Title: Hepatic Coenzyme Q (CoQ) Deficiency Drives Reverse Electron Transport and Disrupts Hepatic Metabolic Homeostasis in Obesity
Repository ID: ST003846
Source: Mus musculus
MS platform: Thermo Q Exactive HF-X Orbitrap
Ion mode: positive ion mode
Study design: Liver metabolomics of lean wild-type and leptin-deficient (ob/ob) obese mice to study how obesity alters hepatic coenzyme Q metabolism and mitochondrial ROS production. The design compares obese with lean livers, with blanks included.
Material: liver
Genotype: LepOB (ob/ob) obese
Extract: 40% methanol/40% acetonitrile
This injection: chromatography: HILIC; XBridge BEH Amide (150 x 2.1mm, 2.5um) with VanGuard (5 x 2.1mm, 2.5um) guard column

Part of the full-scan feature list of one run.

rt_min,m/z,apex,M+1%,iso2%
2.26,95.061,2.0e4,-,-
2.26,81.045,1.9e4,-,-
2.28,159.019,1.8e5,-,-
2.28,277.105,1.6e5,-,-
2.28,393.209,9.7e4,-,-
2.28,180.990,9.0e4,-,-
2.28,321.131,8.5e4,-,-
2.28,140.013,7.3e4,-,-
2.28,365.157,5.7e4,-,-
2.28,316.997,5.2e4,-,-
2.28,184.057,5.0e4,-,-
2.28,121.072,4.9e4,-,-
2.28,204.951,4.5e4,-,-
2.28,181.001,4.2e4,-,-
2.28,534.082,3.9e4,-,-
2.28,218.007,3.7e4,-,-
2.28,98.987,3.0e4,-,-
2.28,265.116,2.7e4,-,-
2.28,220.089,2.6e4,-,-
2.28,399.000,2.1e4,-,-
2.28,449.337,2.1e4,-,-
2.28,231.084,1.7e4,-,-
2.28,134.097,1.6e4,-,-
2.28,409.183,1.5e4,-,-
2.30,262.993,6.1e4,-,-
2.30,138.979,5.3e4,-,-
2.30,512.100,3.7e4,-,-
2.30,218.139,3.2e4,-,-
2.30,480.078,2.2e4,-,-
2.30,540.099,1.8e4,-,-
2.30,72.081,1.7e4,-,-
2.30,345.002,1.5e4,-,-
2.30,359.125,1.5e4,-,-
2.33,100.113,1.8e5,-,-
2.33,305.943,2.9e4,-,-
2.33,303.945,2.5e4,-,-
2.33,394.875,2.2e4,-,-
2.33,323.014,2.1e4,-,-
2.33,115.123,1.8e4,-,-
2.33,159.113,1.5e4,-,-
2.35,185.959,7.6e4,-,-
2.35,324.846,7.3e4,-,-
2.35,284.207,7.0e4,-,-
2.35,274.941,6.9e4,-,-
2.35,322.848,5.9e4,-,-
2.35,152.949,3.4e4,-,-
2.35,335.125,2.9e4,-,-
2.35,163.123,1.9e4,-,-
2.35,343.004,1.6e4,-,-
2.35,154.947,1.6e4,-,-
2.35,227.035,1.5e4,-,-
2.35,207.159,1.5e4,-,-
2.37,267.968,1.2e5,-,-
2.37,269.966,9.7e4,-,-
2.37,164.007,7.2e4,-,-
2.37,252.940,6.1e4,-,-
2.37,210.899,5.9e4,-,-
2.37,250.941,5.8e4,-,-
2.37,397.153,4.9e4,-,-
2.37,226.988,3.8e4,-,-
2.37,355.263,3.1e4,-,-
2.37,187.957,2.7e4,-,-
2.37,192.888,2.6e4,-,-
2.37,181.974,2.2e4,-,-
2.37,170.129,2.2e4,-,-
2.37,203.035,2.0e4,-,-
2.37,120.982,2.0e4,-,-
2.37,255.075,1.7e4,-,-
2.37,246.950,1.6e4,-,-
2.37,384.977,1.6e4,-,-
2.39,162.009,1.5e5,-,-
2.39,131.962,1.2e5,-,-
2.39,237.911,1.1e5,-,-
2.39,430.126,1.0e5,29,26
2.39,177.007,9.3e4,-,-
2.39,276.940,6.5e4,-,-
2.39,256.070,6.0e4,-,-
2.39,168.946,5.7e4,-,-
2.39,263.985,5.3e4,-,-
2.39,268.893,4.8e4,-,-
2.39,310.904,4.6e4,-,-
2.39,326.844,3.1e4,-,-
2.39,280.954,2.8e4,-,-
2.39,162.993,2.7e4,-,-
2.39,320.918,2.6e4,-,-
2.39,328.233,2.6e4,-,-
2.39,171.993,2.4e4,-,-
2.39,147.978,2.3e4,-,-
2.39,220.895,2.0e4,-,-
2.39,278.908,2.0e4,-,-
2.39,460.963,1.9e4,-,-
2.39,294.974,1.8e4,-,-
2.39,278.938,1.7e4,-,-
2.41,244.932,8.4e4,-,-
2.41,260.186,8.1e4,-,-
2.41,286.943,6.5e4,-,-
2.41,162.929,5.9e4,-,-
2.41,212.897,5.3e4,-,-
2.41,271.964,2.4e4,-,-
2.41,194.886,2.4e4,-,-
2.41,350.896,2.1e4,-,-
2.41,261.905,1.9e4,-,-
2.41,213.970,1.8e4,-,-
2.41,145.014,1.8e4,-,-
2.41,344.880,1.8e4,-,-
2.41,280.926,1.7e4,-,-
2.41,345.988,1.7e4,-,-
2.41,341.228,1.6e4,-,-
2.43,202.922,9.7e4,-,-
2.43,253.176,5.1e4,-,-
2.43,288.916,5.0e4,-,-
2.43,96.958,4.5e4,-,-
2.43,144.928,3.9e4,-,-
2.43,377.849,1.8e4,-,-
2.46,138.968,1.5e5,-,-
2.46,233.079,1.2e5,-,-
2.46,268.998,1.2e5,-,-
2.46,238.063,9.8e4,-,-
2.46,420.971,7.5e4,-,-
2.46,286.918,4.8e4,-,-
2.46,393.297,3.7e4,-,-
2.46,176.983,3.0e4,-,-
2.46,240.060,2.7e4,-,-
2.46,290.914,1.9e4,-,-
2.46,259.907,1.8e4,-,-
2.46,253.239,1.7e4,-,-
2.46,175.001,1.7e4,-,-
2.46,386.890,1.7e4,-,-
2.46,204.994,1.6e4,-,-
2.46,137.984,1.6e4,-,-
2.46,172.944,1.6e4,-,-
2.46,157.134,1.5e4,-,-
2.48,344.985,1.7e5,-,-
2.48,296.957,5.9e4,-,-
2.48,189.053,5.0e4,-,-
2.48,274.975,4.9e4,-,-
2.48,413.266,2.8e4,-,-
2.48,188.176,2.5e4,-,-
2.48,502.974,2.0e4,-,-
2.48,217.047,1.8e4,-,-
2.48,339.971,1.7e4,-,-
2.50,167.154,3.7e4,-,-
2.50,220.888,2.8e4,-,-
2.50,278.930,2.5e4,-,-
2.50,154.134,2.3e4,-,-
2.50,177.981,2.0e4,-,-
2.50,114.924,1.7e4,-,-
2.50,196.145,1.7e4,-,-
2.50,86.061,1.6e4,-,-
2.52,301.141,5.0e4,-,-
2.52,196.927,3.7e4,-,-
2.52,188.092,2.5e4,-,-
2.52,156.113,2.5e4,-,-
2.52,139.973,2.0e4,-,-
2.52,244.043,1.8e4,-,-
2.52,320.940,1.7e4,-,-
2.55,148.043,1.3e5,-,-
2.55,176.023,5.2e4,-,-
2.55,238.937,5.1e4,-,-
2.55,380.256,3.0e4,-,-
2.55,179.064,2.7e4,-,-
2.55,155.950,2.2e4,-,-
2.55,168.150,2.2e4,-,-
2.55,216.890,1.8e4,-,-
2.57,137.107,1.6e5,-,-
2.57,247.043,1.3e5,-,-
2.57,402.113,9.6e4,-,-
2.57,150.113,8.4e4,-,-
2.57,269.095,6.5e4,-,-
2.57,422.098,3.7e4,-,-
2.57,177.014,2.5e4,-,-
2.57,129.052,2.4e4,-,-
2.57,194.079,2.1e4,-,-
2.57,238.854,1.8e4,-,-
2.57,240.934,1.6e4,-,-
2.59,100.113,2.0e5,-,-
2.59,191.023,5.2e4,-,-
2.59,269.101,3.2e4,-,-
2.59,196.154,2.4e4,-,-
2.59,231.084,1.7e4,-,-
2.62,204.058,2.1e4,-,-
2.62,166.086,1.8e4,-,-
2.62,319.176,1.8e4,-,-
2.64,152.071,7.9e4,-,-
2.64,197.961,6.4e4,-,-
2.64,196.865,2.7e4,-,-
2.64,198.862,2.7e4,-,-
2.64,199.958,2.3e4,-,-
2.64,117.114,1.9e4,-,-
2.64,112.051,1.5e4,-,-
2.66,166.073,1.3e5,-,-
2.66,113.108,6.7e4,-,-
2.66,248.807,6.5e4,-,-
2.66,316.212,5.3e4,-,-
2.66,308.762,5.3e4,-,-
2.66,252.801,4.6e4,-,-
2.66,136.048,4.2e4,-,-
2.66,194.842,3.7e4,-,-
2.66,306.765,3.4e4,-,-
2.66,139.050,3.3e4,-,-
